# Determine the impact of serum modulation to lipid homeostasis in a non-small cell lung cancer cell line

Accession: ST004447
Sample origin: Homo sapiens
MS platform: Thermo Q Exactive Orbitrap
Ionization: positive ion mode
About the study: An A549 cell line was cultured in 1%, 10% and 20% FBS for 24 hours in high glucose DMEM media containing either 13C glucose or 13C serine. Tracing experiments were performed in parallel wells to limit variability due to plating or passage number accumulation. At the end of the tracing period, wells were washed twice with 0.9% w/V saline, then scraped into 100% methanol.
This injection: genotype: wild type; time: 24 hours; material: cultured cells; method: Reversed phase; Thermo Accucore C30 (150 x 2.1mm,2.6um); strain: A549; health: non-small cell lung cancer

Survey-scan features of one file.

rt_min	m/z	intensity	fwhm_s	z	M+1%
19.36	838.711	2.5e5	13	-	-
19.36	840.697	1.6e5	10	-	-
19.36	847.641	1.5e5	7	-	-
19.36	836.682	1.3e5	4	-	-
19.36	636.555	1.3e5	3	-	-
19.36	888.443	1.1e5	9	-	-
19.37	720.554	8.1e5	6	1	40
19.37	829.581	1.8e5	11	-	-
19.38	821.633	3.6e5	9	-	-
19.38	825.715	1.6e5	12	-	-
19.38	780.589	1.5e5	5	-	-
19.39	825.738	6.7e5	10	1	18
19.39	816.687	5.5e5	15	-	-
19.39	777.602	3.6e5	6	-	-
19.39	841.721	3.0e5	12	-	-
19.39	839.693	2.8e5	15	-	-
19.39	866.653	2.0e5	10	-	-
19.39	838.689	1.6e5	18	-	-
19.39	639.565	1.4e5	6	-	-
19.39	552.273	1.1e5	5	-	-
19.39	851.754	1.1e5	3	-	-
19.40	775.596	5.8e5	7	-	-
19.40	833.650	4.8e5	12	1	61
19.40	845.735	3.0e5	14	1	56
19.40	607.556	2.7e5	6	-	-
19.40	835.680	1.8e5	8	-	-
19.40	842.630	1.8e5	10	1	82
19.40	829.726	1.6e5	10	-	-
19.40	850.249	1.5e5	22	-	-
19.40	744.631	1.3e5	9	-	-
19.40	700.572	1.2e5	14	-	-
19.41	817.690	5.1e5	14	1	35
19.41	781.583	3.3e5	5	-	-
19.41	775.668	1.7e5	5	-	-
19.41	870.668	1.4e5	6	-	-
19.41	809.608	1.2e5	4	-	-
19.42	815.682	9.6e5	11	-	-
19.42	754.595	7.9e5	6	-	-
19.42	755.599	6.6e5	6	-	-
19.42	771.560	5.0e5	7	1	35
19.42	608.559	3.5e5	7	-	-
19.42	769.646	2.7e5	5	1	71
19.42	827.720	1.9e5	7	-	-
19.42	777.674	1.7e5	3	-	-
19.42	806.596	1.5e5	3	-	-
19.42	610.567	1.5e5	5	-	-
19.43	778.575	8.0e5	6	1	49
19.43	844.731	1.7e5	14	-	-
19.43	784.526	1.7e5	6	-	-
19.43	619.596	1.6e5	7	-	-
19.43	620.599	1.5e5	5	-	-
19.43	734.570	1.4e5	15	-	-
19.43	630.331	1.4e5	13	-	-
19.43	823.707	1.1e5	6	-	-
19.44	790.534	4.2e5	8	-	-
19.44	773.660	2.8e5	5	1	51
19.44	241.102	1.1e5	27	-	-
19.45	785.587	1.6e5	7	-	-
19.45	735.564	1.3e5	11	-	-
19.45	780.212	1.1e5	30	-	-
19.46	757.585	8.5e5	7	1	32
19.46	822.600	2.7e5	9	1	54
19.46	785.609	1.5e5	7	-	-
19.46	503.107	1.5e5	15	-	-
19.46	848.630	1.4e5	17	-	-
19.46	777.562	1.3e5	6	-	-
19.46	815.213	1.3e5	3	-	-
19.46	861.718	1.2e5	14	-	-
19.47	838.232	4.4e5	6	1	44
19.47	781.593	2.4e5	5	1	60
19.47	738.541	1.3e5	6	-	-
19.47	468.389	1.2e5	32	-	-
19.47	322.174	1.1e5	3	-	-
19.47	784.604	1.0e5	3	-	-
19.48	844.660	3.6e5	15	-	-
19.48	857.705	1.5e5	16	-	-
19.48	612.164	1.3e5	32	-	-
19.48	704.210	1.2e5	4	-	-
19.48	343.105	1.2e5	7	-	-
19.49	845.664	5.1e5	14	1	62
19.49	776.557	2.4e5	9	-	-
19.49	855.699	1.5e5	19	-	-
19.49	960.286	1.3e5	3	-	-
19.49	859.711	1.2e5	20	-	-
19.49	399.251	1.0e5	29	-	-
19.49	840.647	7.4e5	16	1	49
19.49	537.395	1.3e5	23	-	-
19.49	367.269	1.1e5	38	-	-
19.50	843.657	5.6e5	13	-	-
19.50	977.315	2.9e5	5	-	-
19.50	787.661	2.6e5	4	-	-
19.50	1190.372	2.0e5	5	1	63
19.51	764.607	2.5e5	3	-	-
19.51	1188.371	1.3e5	5	1	116
19.51	856.701	1.0e5	16	-	-
19.52	796.586	5.2e5	6	1	49
19.52	738.734	1.2e5	9	-	-
19.52	684.577	1.2e5	12	-	-
19.53	642.546	1.9e5	6	1	53
19.54	849.678	1.5e5	16	-	-
19.54	572.524	1.1e5	5	-	-
19.54	385.273	1.0e5	3	-	-
19.55	601.550	1.6e5	6	-	-
19.55	598.540	1.6e5	6	-	-
19.55	1204.310	1.2e5	8	-	-
19.55	853.692	1.2e5	8	1	62
19.55	388.284	1.0e5	3	-	-
19.56	1205.314	1.5e5	10	1	100
19.56	708.512	1.2e5	30	-	-
19.56	611.585	1.1e5	3	-	-
19.56	645.273	1.0e5	3	-	-
19.57	332.321	8.6e5	5	1	17
19.57	316.289	7.6e5	6	1	18
19.57	631.603	2.1e5	6	1	41
19.57	767.579	1.2e5	8	-	-
19.57	607.521	1.1e5	5	-	-
19.58	624.501	5.3e5	5	1	35
19.58	602.566	2.6e5	5	-	-
19.58	627.566	1.5e5	6	-	-
19.58	586.545	1.4e5	5	-	-
19.58	776.617	1.4e5	10	-	-
19.58	1194.063	9.8e4	3	-	-
19.59	737.617	2.1e5	13	1	39
19.59	719.580	1.3e5	15	-	-
19.60	772.275	3.8e5	6	1	71
19.61	786.637	1.3e5	13	-	-
19.61	719.544	1.2e5	7	-	-
19.61	868.669	1.1e5	15	-	-
19.61	749.656	1.0e5	9	-	-
19.62	787.670	5.1e5	9	-	-
19.63	892.244	1.3e5	5	1	71
19.64	715.592	1.2e5	8	-	-
19.64	784.605	1.1e5	4	-	-
19.65	780.592	7.1e5	6	1	39
19.66	785.610	1.4e5	5	-	-
19.67	866.664	3.0e5	18	1	50
19.67	783.602	2.4e5	7	-	-
19.67	871.680	1.5e5	17	-	-
19.68	505.423	1.3e5	9	-	-
19.68	873.688	1.1e5	17	-	-
19.68	538.146	1.0e5	23	-	-
19.69	757.587	5.0e5	6	1	35
19.69	610.626	2.1e5	8	1	41
19.69	870.677	1.4e5	18	-	-
19.69	310.311	1.3e5	9	-	-
19.70	587.549	6.6e5	7	1	34
19.70	734.739	1.0e5	9	-	-
19.71	659.613	4.8e5	6	1	38
19.71	647.572	3.9e5	7	1	35
19.71	657.606	3.7e5	6	1	46
19.71	664.568	2.7e5	6	1	35
19.71	630.546	1.3e5	5	-	-
19.71	282.279	1.2e5	8	-	-
19.71	644.592	1.2e5	5	-	-
19.71	640.579	1.2e5	4	-	-
19.71	663.626	1.2e5	7	-	-
19.71	656.603	1.2e5	5	-	-
19.71	653.593	1.0e5	5	-	-
19.71	663.563	1.0e5	5	-	-
19.72	652.527	2.2e5	8	1	47
19.72	642.586	1.4e5	6	-	-
19.72	388.284	1.0e5	5	-	-
19.72	804.591	1.0e5	5	-	-
19.73	733.556	9.9e4	8	-	-
19.76	618.546	5.0e5	8	1	39
19.76	623.501	2.6e5	8	-	-
19.76	364.284	1.9e5	6	-	-
19.76	621.556	1.2e5	6	-	-
19.76	649.517	1.2e5	6	-	-
19.78	361.274	3.6e5	6	1	20
19.78	644.562	2.2e5	10	1	42
19.78	360.324	2.1e5	28	-	-
19.78	694.707	2.1e5	9	1	60
19.81	506.530	5.5e5	5	1	36
19.81	480.514	4.4e5	6	1	29
19.81	828.648	3.0e5	13	1	53
19.81	798.603	2.1e5	6	1	51
19.81	835.670	1.3e5	12	-	-
19.81	808.651	1.0e5	9	-	-
19.82	802.633	7.4e5	12	1	45
19.82	549.536	3.9e5	22	1	38
19.82	846.638	1.8e5	14	1	59
19.82	819.688	1.2e5	12	-	-
19.82	704.559	1.2e5	4	-	-
19.82	922.770	1.2e5	5	-	-
19.82	867.668	1.2e5	8	-	-
19.82	493.460	1.1e5	14	-	-
19.82	817.682	1.1e5	9	-	-
19.83	831.658	1.9e5	13	1	66
19.83	769.615	1.4e5	9	-	-
19.83	1262.391	1.2e5	4	1	105
19.83	809.655	1.1e5	16	-	-
19.84	743.619	5.1e5	7	1	65
19.84	805.643	4.2e5	13	1	51
19.84	774.539	2.8e5	6	1	47
19.84	475.462	1.5e5	29	-	-
19.84	774.658	1.4e5	6	-	-
19.84	357.067	1.1e5	24	-	-
19.84	767.609	1.0e5	7	-	-
19.85	742.617	4.5e5	9	-	-
